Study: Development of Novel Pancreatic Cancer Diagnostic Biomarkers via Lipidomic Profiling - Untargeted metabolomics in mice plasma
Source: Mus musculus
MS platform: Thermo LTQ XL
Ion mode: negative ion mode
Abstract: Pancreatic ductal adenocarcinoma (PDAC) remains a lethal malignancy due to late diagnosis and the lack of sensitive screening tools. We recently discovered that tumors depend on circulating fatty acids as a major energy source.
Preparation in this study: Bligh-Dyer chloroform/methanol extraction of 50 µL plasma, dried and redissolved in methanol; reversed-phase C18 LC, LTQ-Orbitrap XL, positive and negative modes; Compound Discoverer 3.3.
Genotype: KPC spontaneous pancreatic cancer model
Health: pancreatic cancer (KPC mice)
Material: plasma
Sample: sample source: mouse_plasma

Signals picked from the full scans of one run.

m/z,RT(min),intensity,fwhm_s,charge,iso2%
288.9,1.31,2.0e5,4,-,-
420.2,1.32,3.9e5,3,-,-
218.9,1.32,1.9e5,2,-,-
220.9,1.32,1.8e5,3,-,-
410.2,1.32,3.3e5,3,-,-
92.9,1.32,2.5e5,27,-,-
278.8,1.32,2.2e5,3,-,-
187.0,1.33,7.3e5,3,-,-
249.1,1.34,2.9e6,4,1,-
114.1,1.34,2.4e6,3,-,-
172.0,1.36,3.1e5,4,-,-
270.8,1.36,2.5e5,7,-,-
307.0,1.36,1.9e5,2,-,-
94.9,1.37,4.4e5,14,-,-
268.8,1.37,4.3e5,8,-,-
223.1,1.37,3.1e5,4,-,-
189.1,1.37,3.0e5,4,-,-
266.8,1.37,2.7e5,7,-,-
152.9,1.37,2.6e5,12,-,-
210.8,1.37,1.9e5,7,-,-
208.8,1.37,1.5e5,3,-,-
162.8,1.38,1.2e6,52,-,-
150.9,1.38,2.7e5,10,-,-
160.8,1.39,1.2e6,53,-,-
148.0,1.44,1.9e5,4,-,-
283.1,1.45,3.4e5,6,-,-
164.8,1.46,3.9e5,52,-,-
251.1,1.47,1.0e6,6,-,-
217.1,1.47,7.4e5,6,-,-
173.1,1.47,5.0e5,6,-,-
338.1,1.47,4.7e5,5,-,-
116.1,1.47,4.3e5,6,-,-
203.1,1.47,2.4e5,5,-,-
174.0,1.47,1.9e5,3,-,-
188.0,1.56,3.4e5,7,-,-
265.1,1.57,2.8e6,7,1,-
231.1,1.57,1.5e6,7,1,-
130.1,1.57,1.1e6,7,-,-
187.1,1.57,8.9e5,7,-,-
299.1,1.57,8.8e5,7,1,-
164.1,1.57,6.9e5,8,-,-
221.1,1.57,2.9e5,8,-,-
323.1,1.57,2.9e5,8,-,-
117.0,1.57,2.1e5,17,-,-
222.0,1.57,1.5e5,4,-,-
150.9,1.65,1.5e5,29,-,-
152.9,1.71,1.5e5,28,-,-
410.2,1.72,1.6e6,10,1,-
420.2,1.72,7.5e5,9,1,-
412.2,1.72,4.9e5,9,1,-
92.9,1.72,1.1e5,38,-,-
374.2,1.73,4.4e5,9,-,-
154.9,1.77,1.6e5,38,-,-
156.9,1.77,1.1e5,34,-,-
158.9,1.88,8.2e4,21,-,-
270.8,1.88,6.1e4,15,-,-
266.8,1.88,5.9e4,15,-,-
208.8,1.88,4.7e4,8,-,-
197.8,1.98,6.9e4,31,-,-
195.8,1.98,5.1e4,18,-,-
293.2,2.03,2.4e5,9,-,-
191.1,2.03,1.1e5,8,-,-
158.9,2.03,7.6e4,57,-,-
390.2,2.19,3.3e5,8,1,-
426.2,2.19,8.1e4,6,-,-
233.9,2.20,1.7e5,32,-,-
164.9,2.20,1.3e5,77,-,-
235.9,2.20,1.1e5,32,-,-
235.2,2.20,5.0e4,3,-,-
166.9,2.40,4.0e4,13,-,-
105.0,2.44,3.6e4,5,-,-
219.8,2.47,2.8e5,30,-,-
221.8,2.54,1.9e5,30,-,-
265.1,2.54,1.6e5,23,-,-
407.3,2.54,1.5e5,7,-,-
443.3,2.54,1.0e5,7,-,-
453.3,2.54,8.0e4,5,-,-
215.0,2.54,6.2e4,50,-,-
297.2,2.58,2.8e5,26,1,-
92.9,2.60,3.5e4,13,-,-
103.0,2.61,1.3e5,58,-,-
105.0,2.61,4.4e4,28,-,-
233.2,2.67,1.5e5,8,-,-
132.9,2.69,2.9e4,3,-,-
309.2,2.76,4.6e4,11,-,-
238.9,2.78,3.1e4,8,-,-
406.2,2.79,1.1e5,7,-,-
239.1,2.82,5.2e4,12,-,-
311.2,2.87,1.0e6,21,1,4
379.2,2.87,6.8e4,16,-,-
369.1,2.87,5.5e4,14,-,-
181.0,2.93,4.3e4,21,-,-
249.0,2.97,3.6e4,7,-,-
175.0,2.98,1.7e5,81,-,-
242.9,2.98,3.4e4,8,-,-
242.2,3.05,2.1e5,6,-,-
198.1,3.05,1.6e5,4,-,-
377.2,3.06,2.2e5,6,-,-
169.0,3.06,1.7e5,119,-,-
391.3,3.09,9.2e6,6,1,3
325.2,3.09,2.2e6,12,1,-
427.3,3.09,1.0e6,6,1,-
449.3,3.09,4.5e5,6,-,-
459.3,3.09,3.6e5,6,-,-
293.2,3.09,3.2e5,8,-,-
429.3,3.09,3.1e5,6,-,-
451.2,3.09,1.2e5,3,-,-
240.2,3.10,3.4e5,6,-,-
214.2,3.10,3.4e5,6,-,-
164.9,3.19,6.4e4,12,-,-
103.0,3.20,1.0e5,31,-,-
241.2,3.21,7.3e4,3,-,-
250.1,3.22,3.2e5,7,-,-
397.2,3.27,6.9e4,7,-,-
337.2,3.27,6.6e4,4,-,-
339.2,3.32,2.5e6,10,1,4
113.0,3.32,2.8e5,63,-,-
407.2,3.32,1.8e5,10,-,-
502.3,3.32,8.3e4,5,-,-
181.0,3.32,5.8e4,29,-,-
313.1,3.33,8.3e4,4,-,-
277.2,3.35,1.5e5,5,-,-
391.2,3.35,1.2e5,6,-,-
256.2,3.35,1.1e5,5,-,-
212.2,3.35,8.2e4,3,-,-
323.2,3.35,6.8e4,4,-,-
417.2,3.38,1.2e5,10,-,-
297.2,3.38,7.8e4,6,-,-
433.2,3.39,8.5e4,4,-,-
659.3,3.42,6.8e4,7,-,-
321.2,3.44,1.1e6,8,1,-
611.3,3.44,1.4e5,9,-,-
635.3,3.44,1.1e5,8,-,-
164.9,3.46,4.3e4,6,-,-
250.1,3.48,4.2e4,8,-,-
485.3,3.49,1.6e5,8,-,-
249.0,3.49,6.6e4,28,-,-
243.2,3.49,5.3e4,16,-,-
512.3,3.54,1.0e5,5,-,-
473.3,3.56,3.6e5,6,1,-
489.3,3.56,5.4e4,3,-,-
588.5,3.58,1.6e5,2,-,-
562.3,3.58,8.6e4,4,-,-
587.3,3.59,1.9e5,5,-,-
347.2,3.60,5.4e4,3,-,-
405.2,3.62,6.4e4,3,-,-
270.2,3.62,5.5e4,3,-,-
349.2,3.65,7.1e4,3,-,-
257.2,3.65,6.9e4,25,-,-
538.3,3.68,1.8e5,5,-,-
613.3,3.68,7.7e4,4,-,-
613.3,3.69,7.2e4,4,-,-
435.2,3.70,8.6e4,2,-,-
327.2,3.72,7.4e4,2,-,-
500.3,3.73,2.3e5,4,-,-
303.2,3.73,1.1e5,5,-,-
566.3,3.73,8.7e4,3,-,-
279.2,3.74,2.0e5,5,-,-
476.3,3.75,2.7e5,5,-,-
215.0,3.75,8.0e4,53,-,-
249.1,3.76,9.4e4,4,-,-
270.2,3.77,7.7e4,2,-,-
405.2,3.77,7.3e4,2,-,-
612.3,3.79,3.6e5,5,1,-
361.2,3.79,1.0e5,3,-,-
292.1,3.79,6.2e4,2,-,-
285.2,3.80,1.1e5,19,-,-
313.3,3.80,6.0e4,2,-,-
588.3,3.81,7.9e5,5,1,-
524.3,3.82,1.8e5,5,-,-
500.3,3.84,2.7e5,4,-,-
303.2,3.84,7.6e4,3,-,-
295.2,3.85,8.9e4,3,-,-
564.3,3.86,2.6e6,5,1,5
504.3,3.86,1.8e5,6,-,-
554.3,3.86,1.4e5,6,-,-
419.2,3.87,3.9e5,4,1,-
240.2,3.87,2.0e5,4,-,-
476.3,3.87,4.0e5,4,1,-
284.2,3.87,3.4e5,4,-,-
615.3,3.89,1.8e5,5,-,-
590.3,3.91,7.1e4,2,-,-
333.2,3.95,1.4e5,4,-,-
608.3,3.95,6.4e4,5,-,-
452.3,3.96,6.7e4,3,-,-
257.2,3.96,5.5e4,5,-,-
113.0,3.98,1.9e5,8,-,-
363.2,3.98,9.7e4,4,-,-
590.3,4.01,9.6e4,2,-,-
566.3,4.02,2.9e5,4,1,-
173.0,4.03,1.4e5,13,-,-
250.1,4.04,8.1e4,5,-,-
335.2,4.05,3.4e5,4,-,-
540.3,4.07,4.2e6,6,1,5
377.3,4.08,5.5e5,4,1,-
480.3,4.08,3.5e5,6,-,-
376.3,4.08,2.2e5,5,-,-
511.3,4.08,2.2e5,5,-,-
452.3,4.09,1.3e6,4,1,-
255.2,4.09,2.4e5,4,-,-
